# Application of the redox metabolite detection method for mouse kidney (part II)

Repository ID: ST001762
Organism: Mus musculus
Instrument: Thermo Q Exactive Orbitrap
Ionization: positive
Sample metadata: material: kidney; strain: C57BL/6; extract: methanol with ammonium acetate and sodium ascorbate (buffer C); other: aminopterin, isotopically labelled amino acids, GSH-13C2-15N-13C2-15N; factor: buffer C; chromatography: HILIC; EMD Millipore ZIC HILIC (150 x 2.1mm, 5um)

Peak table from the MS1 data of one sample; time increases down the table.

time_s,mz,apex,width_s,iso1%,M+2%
214,300.091,1.3e5,9,-,-
214,227.102,9.8e4,28,-,-
216,288.180,1.5e5,36,-,-
216,338.341,8.9e4,12,-,-
216,374.228,8.6e4,16,-,-
216,167.074,7.5e4,9,-,-
216,208.191,6.9e4,10,-,-
217,351.169,3.4e5,22,-,-
217,286.103,3.1e5,18,-,-
217,171.138,1.9e5,191,-,-
219,902.816,5.0e5,136,69,-
219,265.121,4.8e5,27,-,-
219,319.138,4.7e5,25,21,-
219,339.264,3.8e5,169,-,-
219,900.801,3.7e5,120,-,-
219,185.092,3.1e5,16,-,-
219,877.804,2.6e5,104,-,-
219,382.207,2.1e5,28,-,-
219,928.832,2.1e5,102,-,-
219,930.847,2.0e5,77,-,-
219,851.789,1.5e5,104,-,-
219,125.096,1.3e5,45,-,-
219,489.398,1.1e5,82,-,-
219,160.097,8.2e4,9,-,-
219,183.078,7.9e4,19,-,-
220,231.134,7.0e5,22,-,-
220,306.111,4.5e5,22,-,-
220,875.789,2.6e5,136,-,-
220,298.148,2.1e5,31,-,-
220,128.953,2.1e5,53,-,-
220,388.233,1.1e5,25,-,-
220,224.059,1.1e5,16,-,-
220,269.116,1.0e5,15,-,-
220,127.075,9.3e4,12,-,-
220,242.113,9.2e4,15,-,-
220,523.359,8.6e4,19,-,-
220,816.702,8.4e4,42,-,-
220,748.527,7.3e4,12,-,-
222,154.061,2.9e5,18,-,-
222,231.080,2.3e5,33,-,-
